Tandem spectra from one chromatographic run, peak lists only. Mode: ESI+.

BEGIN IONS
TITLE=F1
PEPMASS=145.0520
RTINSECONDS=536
53.0402 1
62.9309 27
71.0510 5
81.0353 2
93.0385 2
99.0461 19
103.9575 5
121.9683 100
122.0214 2
127.0414 5
145.0519 3
END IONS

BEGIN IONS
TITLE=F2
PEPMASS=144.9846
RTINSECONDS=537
57.0351 2
62.9309 28
71.0510 6
81.0353 2
93.0386 2
99.0461 20
103.9576 4
121.9683 100
122.0219 1
127.0412 6
144.9845 17
END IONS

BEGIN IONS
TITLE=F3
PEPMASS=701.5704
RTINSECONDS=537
60.0826 8
71.0749 4
86.0984 37
98.9862 3
104.1090 3
125.0020 22
184.0763 100
701.5698 56
END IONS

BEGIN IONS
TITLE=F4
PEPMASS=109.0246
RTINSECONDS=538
67.0560 2
67.9979 1
70.9437 3
71.9422 2
74.9996 5
77.0029 9
78.0006 2
81.0717 1
84.0047 1
86.0084 100
87.0060 31
88.9545 2
89.0103 1
95.0137 12
96.0114 5
98.0155 8
109.0245 5
END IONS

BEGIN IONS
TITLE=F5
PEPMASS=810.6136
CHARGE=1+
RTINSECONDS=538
56.0513 1
60.0826 10
71.0749 4
86.0984 42
98.9862 3
104.1092 3
125.0020 27
184.0763 100
185.0802 2
810.6119 65
END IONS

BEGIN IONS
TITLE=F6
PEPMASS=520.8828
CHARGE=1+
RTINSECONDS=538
86.0987 1
165.0725 12
184.0760 2
193.0680 16
221.0632 79
249.0585 100
375.9648 100
502.8705 9
520.8759 1
END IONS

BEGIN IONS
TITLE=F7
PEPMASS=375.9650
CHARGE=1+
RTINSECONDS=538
165.0726 14
192.0598 3
193.0680 19
203.0525 1
220.0554 1
221.0632 83
249.0586 100
347.9710 1
375.9649 90
END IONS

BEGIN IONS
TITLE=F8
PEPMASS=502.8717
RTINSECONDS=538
67.0561 1
81.0718 1
86.0983 1
91.0562 1
165.0726 20
192.0601 3
193.0679 25
203.0521 1
221.0632 98
249.0586 100
347.9697 1
361.2791 4
375.9649 79
502.8716 32
END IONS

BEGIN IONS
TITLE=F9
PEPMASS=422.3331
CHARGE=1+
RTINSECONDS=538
55.0560 4
57.0352 3
60.0826 12
67.0560 10
67.0949 3
69.0717 4
79.0561 2
81.0718 12
85.0304 74
86.0983 3
93.0719 4
95.0875 9
107.0877 2
109.1031 3
121.1032 3
144.1043 3
184.0764 4
422.3328 100
END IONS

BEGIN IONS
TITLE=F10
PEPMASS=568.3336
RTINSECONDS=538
58.0669 15
59.0747 20
60.0826 9
71.0749 3
86.0984 34
104.1091 64
125.0020 17
184.0763 100
222.0923 7
238.0879 3
249.0581 4
256.0981 9
312.1261 6
331.1077 8
375.9640 3
412.2156 9
415.2027 14
568.3339 75
END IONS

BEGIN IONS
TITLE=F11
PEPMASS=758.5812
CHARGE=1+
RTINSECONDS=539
60.0826 8
71.0748 3
86.0984 37
98.9862 3
104.1090 2
125.0020 23
184.0763 100
758.5807 63
END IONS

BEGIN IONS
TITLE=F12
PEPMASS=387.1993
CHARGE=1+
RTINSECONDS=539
53.0402 2
55.0560 4
57.0717 17
71.0510 14
83.0511 21
91.0562 1
95.0512 1
101.0619 7
129.0721 1
147.1190 3
175.0183 91
181.0283 1
193.0299 1
227.0502 4
231.0818 9
275.0717 13
331.1354 63
387.1989 100
END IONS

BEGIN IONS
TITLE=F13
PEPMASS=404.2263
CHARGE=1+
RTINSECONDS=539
55.0560 1
57.0717 11
65.9649 1
71.0511 7
83.0510 13
101.0617 4
104.1094 2
147.1200 2
159.0409 1
175.0183 48
193.0298 2
227.0509 3
231.0818 5
275.0717 10
331.1357 51
381.8090 2
384.7671 1
387.1990 100
END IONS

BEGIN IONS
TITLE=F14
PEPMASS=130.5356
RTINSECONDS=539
56.0513 5
67.9368 5
71.9314 4
78.9988 15
84.0464 41
84.0827 64
85.0088 26
85.0861 3
88.0061 6
89.9418 3
93.0387 4
94.0140 4
97.0097 100
107.9527 3
108.0250 13
120.0258 35
125.9634 4
126.9747 3
END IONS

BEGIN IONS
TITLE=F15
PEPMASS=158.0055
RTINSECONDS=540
55.9360 3
56.0512 1
60.9884 1
78.9990 13
97.0097 44
106.9940 25
112.0776 2
112.1142 3
120.0257 6
125.0047 100
128.9530 1
130.0100 6
130.0672 1
135.9476 1
146.9639 2
148.0208 16
153.9586 1
158.0054 2
END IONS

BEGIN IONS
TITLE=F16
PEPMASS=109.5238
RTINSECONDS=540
72.9389 2
78.0006 8
86.0083 7
87.0061 100
96.0114 13
END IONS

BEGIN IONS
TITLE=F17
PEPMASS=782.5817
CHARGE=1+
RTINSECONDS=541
60.0825 8
71.0748 4
86.0984 40
98.9861 3
104.1090 3
125.0020 24
184.0763 100
782.5808 65
END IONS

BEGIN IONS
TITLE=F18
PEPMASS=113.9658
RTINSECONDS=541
58.0669 4
68.0512 27
72.0462 4
72.9390 100
81.9977 6
83.0876 4
86.0621 5
86.0733 33
86.0984 3
90.9496 32
91.0028 24
92.0177 3
96.8983 3
97.0305 3
100.0080 8
104.0840 7
108.9603 6
113.9657 21
END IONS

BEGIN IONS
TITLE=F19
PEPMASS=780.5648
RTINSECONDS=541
56.0511 2
57.0716 4
60.0826 5
67.0561 5
69.0717 2
71.0748 6
71.0873 3
79.0561 2
81.0719 4
86.0984 39
95.0876 4
98.9863 2
104.1093 2
109.1031 2
125.0020 18
146.9842 20
184.0764 63
780.5643 100
END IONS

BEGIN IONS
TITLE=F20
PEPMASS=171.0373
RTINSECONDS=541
55.0560 9
72.0463 52
72.9391 7
78.9990 14
83.0874 13
89.0730 55
89.9419 6
97.0097 83
102.0152 4
107.9525 4
120.0258 41
125.9633 6
130.0102 37
130.9686 8
143.0417 4
148.0209 100
148.9794 23
171.0373 13
END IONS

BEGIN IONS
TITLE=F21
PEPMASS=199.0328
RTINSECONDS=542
55.9361 5
74.0983 17
78.9989 11
97.0097 21
100.0776 4
106.9940 42
120.0255 2
125.0047 100
128.9529 9
130.0103 5
135.9476 3
146.9636 8
148.0209 11
153.9585 3
158.0054 48
158.9638 6
176.0163 42
176.9746 3
END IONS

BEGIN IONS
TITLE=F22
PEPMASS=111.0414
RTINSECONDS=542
72.9391 5
78.0010 8
79.0009 3
83.0625 3
87.0061 79
88.0062 100
96.0113 12
97.0116 82
99.0156 19
100.0137 5
106.0169 9
END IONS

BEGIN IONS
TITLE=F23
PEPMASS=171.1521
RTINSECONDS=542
55.0560 9
72.0463 58
72.9390 11
78.9989 16
83.0875 15
89.0729 62
89.9419 11
97.0096 86
107.9525 10
120.0258 46
125.9633 12
130.0101 40
130.9685 15
143.0419 5
146.9636 5
148.0209 100
148.9794 44
171.1519 88
END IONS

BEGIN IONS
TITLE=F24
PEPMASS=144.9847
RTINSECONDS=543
57.0352 1
62.9309 27
71.0510 5
80.9416 1
81.0353 1
85.0301 1
93.0387 2
99.0461 21
103.9576 5
121.9683 100
122.0211 1
127.0413 5
144.9844 15
END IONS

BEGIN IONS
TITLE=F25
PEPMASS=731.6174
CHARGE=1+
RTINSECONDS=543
60.0826 8
71.0748 3
86.0984 37
98.9861 3
104.1091 4
125.0020 25
184.0763 100
185.0794 2
731.6193 54
END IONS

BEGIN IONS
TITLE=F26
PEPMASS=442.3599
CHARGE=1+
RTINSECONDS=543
55.0561 3
57.0353 2
57.0716 1
60.0826 11
67.0561 2
69.0717 3
81.0718 2
83.0874 3
85.0304 100
86.0986 2
95.0876 5
97.1032 2
103.0411 2
109.1033 2
144.1042 4
145.0519 3
184.0761 2
442.3594 93
END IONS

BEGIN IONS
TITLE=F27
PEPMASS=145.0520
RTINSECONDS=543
57.0352 2
62.9309 27
71.0511 5
80.9417 2
81.0355 1
93.0385 2
99.0461 22
103.9576 4
121.9684 100
122.0215 2
127.0414 5
145.0521 3
END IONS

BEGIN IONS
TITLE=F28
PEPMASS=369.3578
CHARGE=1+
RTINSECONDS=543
67.0561 9
69.0718 8
81.0718 21
83.0874 6
95.0876 20
105.0721 11
107.0876 8
109.1033 16
119.0879 8
121.1033 7
123.1189 6
133.1035 7
135.1190 12
147.1192 22
161.1350 20
175.1510 6
184.0769 6
369.3574 100
END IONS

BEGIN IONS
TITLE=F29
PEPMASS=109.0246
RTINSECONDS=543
67.0560 2
70.9437 2
71.9422 2
74.9995 5
77.0030 8
78.0008 2
81.0720 1
84.0048 1
86.0084 100
87.0060 32
88.9545 2
95.0137 13
96.0113 4
98.0155 10
109.0244 4
END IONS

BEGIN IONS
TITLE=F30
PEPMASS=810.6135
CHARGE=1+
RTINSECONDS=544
56.0512 1
60.0826 9
71.0748 5
86.0984 42
98.9862 3
104.1091 3
125.0020 26
184.0764 100
185.0802 2
810.6124 58
END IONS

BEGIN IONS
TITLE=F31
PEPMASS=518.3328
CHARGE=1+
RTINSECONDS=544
60.0826 9
67.0561 1
71.0749 2
86.0984 37
98.9861 2
100.0778 2
104.1091 4
125.0020 24
184.0764 100
500.3201 1
518.3323 62
END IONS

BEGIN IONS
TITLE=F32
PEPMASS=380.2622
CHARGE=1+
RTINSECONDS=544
55.0560 3
57.0716 3
67.0561 4
69.0718 2
79.0562 5
81.0718 4
82.0671 27
93.0719 7
95.0876 3
96.0828 6
107.0876 3
121.1035 2
247.2461 6
262.2572 4
264.2726 100
282.2837 2
362.2511 8
380.2617 15
END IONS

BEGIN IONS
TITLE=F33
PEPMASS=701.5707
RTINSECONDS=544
60.0826 8
71.0749 3
86.0984 35
98.9861 3
104.1091 3
125.0020 25
184.0763 100
701.5696 52
END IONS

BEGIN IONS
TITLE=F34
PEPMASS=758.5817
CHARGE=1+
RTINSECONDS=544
60.0826 9
71.0748 4
86.0984 36
98.9862 3
104.1090 2
125.0021 25
184.0764 100
758.5809 65
END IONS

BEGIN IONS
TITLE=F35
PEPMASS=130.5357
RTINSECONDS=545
67.9366 5
71.9313 4
78.9989 11
84.0464 40
84.0827 61
85.0088 32
85.0496 3
85.0669 4
85.0860 5
86.0619 4
88.0063 3
89.9419 3
93.0385 5
94.0142 8
97.0097 100
108.0249 22
120.0258 40
125.9632 8
END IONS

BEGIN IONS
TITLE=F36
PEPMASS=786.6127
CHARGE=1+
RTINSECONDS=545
56.0511 1
60.0826 10
71.0748 4
86.0984 44
87.1016 2
98.9863 4
104.1090 3
125.0020 26
184.0764 100
185.0799 5
186.0807 2
786.6094 65
END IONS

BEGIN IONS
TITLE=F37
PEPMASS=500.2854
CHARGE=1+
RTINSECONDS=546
55.0560 8
57.0352 9
67.0561 33
79.0562 28
81.0718 23
91.0562 33
93.0719 26
95.0876 16
105.0720 14
107.0876 12
117.0721 11
119.0877 12
129.0569 9
131.0878 14
133.1035 7
145.1038 6
359.2635 100
500.2849 85
END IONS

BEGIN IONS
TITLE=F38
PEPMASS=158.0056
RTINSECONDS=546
55.9361 4
56.0512 1
72.9390 1
78.9989 10
97.0097 43
106.9940 22
112.0778 2
112.1142 3
120.0258 5
125.0048 100
128.9532 1
130.0101 5
130.0674 1
135.9477 1
146.9640 2
148.0209 16
153.9586 2
158.0058 2
END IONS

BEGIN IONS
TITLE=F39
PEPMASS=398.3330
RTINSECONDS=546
55.0561 1
57.0352 3
57.0716 1
60.0826 11
67.0561 1
69.0717 2
81.0718 2
83.0875 1
85.0304 100
95.0876 1
144.1042 3
398.3325 78
END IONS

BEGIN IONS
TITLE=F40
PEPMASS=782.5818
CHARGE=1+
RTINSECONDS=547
56.0511 1
60.0826 8
71.0749 4
86.0984 38
98.9862 3
104.1092 2
125.0020 23
184.0764 100
782.5810 61
END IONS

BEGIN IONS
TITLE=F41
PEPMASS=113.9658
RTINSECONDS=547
58.0668 4
68.0513 31
72.0463 5
72.9390 100
78.0325 3
86.0733 36
90.9497 40
91.0030 21
100.0082 8
104.0842 5
108.9603 9
113.9656 20
END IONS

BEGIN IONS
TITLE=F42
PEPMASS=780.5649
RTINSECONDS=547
55.0560 2
56.0512 2
57.0717 4
60.0826 5
67.0560 5
71.0748 6
71.0874 3
81.0718 6
83.0875 2
86.0984 40
95.0875 4
98.9865 2
104.1091 2
109.1032 2
125.0020 16
146.9842 22
184.0764 65
780.5643 100
END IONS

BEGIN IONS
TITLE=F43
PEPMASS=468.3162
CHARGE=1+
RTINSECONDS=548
56.0513 1
57.0717 3
58.0667 1
60.0826 14
71.0749 4
71.0874 2
85.1033 1
86.0984 44
95.0876 1
98.9864 2
104.1091 77
125.0020 21
184.0764 82
258.1140 1
285.2467 4
450.3038 4
468.3158 100
END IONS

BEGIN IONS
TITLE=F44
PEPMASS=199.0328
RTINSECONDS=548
55.9361 7
74.0983 16
78.9990 9
97.0097 22
100.0779 4
106.9941 42
125.0047 100
128.9529 12
130.0101 5
135.9477 4
146.9637 12
148.0208 10
153.9587 3
158.0054 45
158.9637 5
176.0163 36
176.9748 3
199.0325 3
END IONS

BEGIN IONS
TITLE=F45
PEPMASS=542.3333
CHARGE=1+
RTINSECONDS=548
60.0826 9
71.0748 3
86.0984 39
98.9862 3
104.1091 4
125.0020 26
184.0763 100
524.3160 1
542.3323 61
END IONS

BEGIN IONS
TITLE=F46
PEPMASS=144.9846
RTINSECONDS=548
53.0402 1
57.0351 1
62.9309 26
71.0510 5
80.9414 1
81.0354 2
93.0387 2
99.0461 19
103.9573 5
121.9683 100
122.0214 2
127.0409 5
144.9845 15
END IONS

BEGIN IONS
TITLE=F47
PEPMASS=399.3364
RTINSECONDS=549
55.0560 3
57.0351 3
57.0716 4
60.0826 12
67.0561 3
69.0718 3
79.0563 3
81.0718 3
85.0304 100
86.0337 21
86.0984 8
95.0877 3
125.0021 3
184.0763 10
256.0073 5
370.2523 6
379.2568 9
399.3360 92
END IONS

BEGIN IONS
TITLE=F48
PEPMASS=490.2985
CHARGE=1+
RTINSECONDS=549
56.0512 1
57.0353 1
57.0717 4
60.0826 3
67.0560 1
69.0718 1
71.0749 3
71.0874 3
81.0717 1
85.1033 1
86.0984 17
95.0875 2
104.1091 62
146.9841 15
285.2468 12
387.1942 1
431.2235 23
490.2982 100
END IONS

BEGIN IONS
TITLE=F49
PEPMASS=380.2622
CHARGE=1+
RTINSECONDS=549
55.0558 2
57.0716 2
67.0562 4
69.0717 2
79.0562 5
81.0720 3
82.0671 25
93.0718 6
95.0876 2
96.0828 6
107.0876 2
121.1034 2
247.2456 7
262.2579 3
264.2727 100
282.2837 2
362.2506 9
380.2618 16
END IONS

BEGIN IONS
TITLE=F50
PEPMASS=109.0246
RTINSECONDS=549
67.0562 1
70.9436 2
71.9421 2
74.9995 4
77.0030 10
78.0006 4
86.0084 100
87.0061 44
88.9546 1
95.0138 13
96.0115 7
98.0155 10
109.0247 4
END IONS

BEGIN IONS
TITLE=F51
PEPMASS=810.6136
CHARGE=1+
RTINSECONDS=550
60.0826 9
71.0748 4
86.0984 39
98.9862 3
104.1092 4
125.0021 26
184.0764 100
185.0803 2
810.6124 62
END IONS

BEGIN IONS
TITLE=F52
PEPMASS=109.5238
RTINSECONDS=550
72.9391 2
78.0007 8
86.0084 6
87.0061 100
95.0135 1
96.0114 14
98.0160 1
END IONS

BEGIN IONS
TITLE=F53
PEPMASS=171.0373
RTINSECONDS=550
55.0560 10
72.0463 56
72.9391 8
78.9989 17
83.0875 15
84.0463 5
89.0730 66
97.0097 86
120.0258 45
125.9633 5
128.9528 4
130.0101 38
130.9686 6
143.0419 5
146.9636 5
148.0209 100
148.9796 22
171.0376 11
END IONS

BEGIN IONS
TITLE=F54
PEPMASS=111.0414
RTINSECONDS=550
56.9149 2
57.9364 3
68.0510 2
72.9389 4
78.0008 8
79.0009 5
87.0060 90
88.0062 100
90.0629 2
90.9496 2
91.0261 2
95.0418 2
96.0113 12
97.0116 71
99.0153 24
100.0129 5
106.0168 9
END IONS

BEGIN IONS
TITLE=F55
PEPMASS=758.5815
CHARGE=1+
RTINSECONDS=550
56.0512 1
60.0826 8
71.0748 4
86.0984 37
98.9862 3
104.1091 4
125.0021 23
184.0764 100
758.5810 66
END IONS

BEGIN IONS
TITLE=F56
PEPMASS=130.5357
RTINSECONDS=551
56.0512 4
60.9882 4
67.9368 6
70.0670 3
76.0035 3
78.9989 14
84.0464 39
84.0828 61
85.0088 23
85.0862 3
88.0063 4
93.0388 4
94.0140 4
97.0097 100
107.9527 3
108.0249 16
120.0257 39
125.9633 5
END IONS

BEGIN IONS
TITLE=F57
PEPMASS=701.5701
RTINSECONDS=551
60.0826 8
71.0749 3
86.0984 36
98.9864 3
104.1091 4
125.0020 23
184.0764 100
701.5699 52
END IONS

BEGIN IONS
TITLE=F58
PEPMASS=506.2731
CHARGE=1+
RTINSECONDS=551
56.0511 1
57.0715 1
60.0826 3
71.0748 3
71.0870 1
86.0984 25
104.1091 52
125.0019 3
146.9847 1
163.0181 3
184.0764 3
291.9752 1
388.4139 1
403.8709 1
431.2250 1
447.1979 2
447.2995 1
506.2719 100
END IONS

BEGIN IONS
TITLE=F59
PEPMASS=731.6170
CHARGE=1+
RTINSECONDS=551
60.0826 7
71.0748 4
86.0984 37
87.1016 1
98.9863 3
104.1091 5
125.0021 23
184.0764 100
185.0799 2
731.6191 55
END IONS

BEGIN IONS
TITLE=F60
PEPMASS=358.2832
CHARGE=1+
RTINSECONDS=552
55.0568 12
57.0725 6
61.0134 15
67.0571 10
69.0728 18
81.0729 20
83.0886 15
91.0574 6
93.0731 5
95.0888 20
97.1045 11
105.0733 5
109.1046 11
119.0878 5
133.1036 6
147.1194 5
341.2564 100
358.2831 44
END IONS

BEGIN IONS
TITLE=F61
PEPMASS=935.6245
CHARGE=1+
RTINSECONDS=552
56.0512 1
57.0716 2
58.0669 1
60.0826 15
71.0748 3
71.0876 1
86.0984 36
104.1091 92
125.0021 17
184.0764 100
258.1142 2
285.2478 2
391.2309 1
450.3052 6
468.3159 6
833.3962 3
899.0494 2
935.6243 84
END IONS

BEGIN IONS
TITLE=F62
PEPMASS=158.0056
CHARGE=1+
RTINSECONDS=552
55.9361 3
60.9884 1
78.9989 11
97.0097 42
106.9941 24
112.0778 2
112.1142 3
117.9618 1
120.0257 5
125.0048 100
128.9531 1
130.0102 5
130.0675 1
146.9638 3
148.0209 16
158.0054 2
END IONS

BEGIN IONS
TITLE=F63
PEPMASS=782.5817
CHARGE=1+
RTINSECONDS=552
56.0512 1
60.0826 8
71.0749 4
86.0984 39
98.9861 3
104.1091 2
125.0020 25
184.0764 100
782.5809 66
END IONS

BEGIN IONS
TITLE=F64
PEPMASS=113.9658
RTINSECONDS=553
68.0513 30
68.9927 6
69.0715 5
70.0672 3
72.0460 8
72.9390 100
79.0562 4
86.0621 7
86.0732 39
90.9497 41
91.0031 28
95.8878 3
97.9211 3
100.0081 7
104.0838 5
108.9604 7
113.9659 19
END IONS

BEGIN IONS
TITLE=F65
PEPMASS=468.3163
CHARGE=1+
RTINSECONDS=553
57.0716 3
60.0826 13
71.0749 5
71.0874 2
85.1031 1
86.0984 39
95.0876 1
98.9862 1
104.1091 71
125.0020 17
184.0764 73
223.9791 1
285.2461 3
309.2210 1
450.3049 4
468.3158 100
END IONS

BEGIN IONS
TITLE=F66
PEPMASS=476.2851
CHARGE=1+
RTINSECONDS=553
55.0560 4
62.0619 15
67.0561 10
69.0718 3
79.0562 6
81.0718 10
91.0563 4
93.0719 8
95.0876 9
98.9864 3
105.0719 3
107.0877 5
109.1032 3
121.1034 3
304.2683 3
335.2634 19
458.2735 21
476.2848 100
END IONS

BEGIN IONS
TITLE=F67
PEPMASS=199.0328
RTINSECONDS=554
55.9362 6
74.0984 16
78.9989 9
97.0097 21
100.0778 5
106.9941 41
125.0047 100
128.9530 11
130.0102 6
135.9478 4
146.9637 10
148.0209 11
153.9579 3
158.0054 46
158.9638 5
176.0163 39
176.9748 4
199.0326 3
END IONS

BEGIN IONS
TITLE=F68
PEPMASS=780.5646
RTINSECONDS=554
55.0559 2
57.0717 4
60.0826 6
67.0561 6
69.0718 2
71.0749 6
71.0874 3
81.0719 6
86.0984 40
95.0876 6
98.9862 2
104.1089 2
109.1032 2
125.0021 17
146.9841 23
184.0764 63
575.5123 2
780.5643 100
END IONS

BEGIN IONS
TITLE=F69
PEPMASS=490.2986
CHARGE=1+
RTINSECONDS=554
57.0716 4
60.0825 3
67.0966 2
71.0747 3
71.0873 3
85.1031 1
86.0985 17
95.0877 2
104.1091 62
146.9841 16
203.0242 2
285.2466 11
411.1902 2
413.2072 2
431.2235 24
449.2275 12
467.2386 2
490.2988 100
END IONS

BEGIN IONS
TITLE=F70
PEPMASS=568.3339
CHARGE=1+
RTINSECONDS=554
58.0669 16
59.0747 19
60.0826 11
71.0749 3
86.0984 36
104.1091 65
125.0020 18
184.0763 100
222.0923 6
238.0872 4
256.0984 10
299.1176 3
312.1254 6
331.1080 11
368.1891 4
412.2154 8
415.2027 21
568.3341 51
END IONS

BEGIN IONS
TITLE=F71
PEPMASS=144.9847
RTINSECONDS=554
53.0403 1
57.0351 1
62.9309 28
71.0510 6
80.9416 2
81.0354 2
93.0386 2
99.0462 18
103.9578 5
121.9684 100
122.0216 1
127.0409 6
144.9846 15
END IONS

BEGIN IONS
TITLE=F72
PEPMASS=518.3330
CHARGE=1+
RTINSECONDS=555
60.0826 9
67.0560 1
71.0748 4
86.0984 38
98.9863 3
104.1091 6
125.0021 24
184.0764 100
500.3244 2
518.3324 73
END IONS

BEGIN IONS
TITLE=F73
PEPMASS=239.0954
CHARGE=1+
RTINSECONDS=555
55.0195 5
69.0354 3
79.0561 2
91.0561 5
93.0718 4
105.0720 5
119.0513 3
119.0875 4
133.0671 4
147.0826 5
149.0988 2
165.0573 11
175.0776 5
179.0731 89
193.0891 100
216.0148 2
221.0843 14
239.0952 65
END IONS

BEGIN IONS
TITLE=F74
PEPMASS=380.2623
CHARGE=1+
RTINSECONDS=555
55.0559 2
57.0715 2
67.0560 4
79.0562 7
81.0592 2
81.0720 3
82.0671 25
93.0719 6
95.0748 2
95.0877 3
96.0828 5
107.0876 2
247.2457 6
262.2571 5
264.2726 100
282.2840 3
362.2507 8
380.2619 16
END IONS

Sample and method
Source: Homo sapiens
Study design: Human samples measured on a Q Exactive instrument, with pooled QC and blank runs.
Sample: method: Q Exactive
Study: data grenoble-08-06-2020-blabla
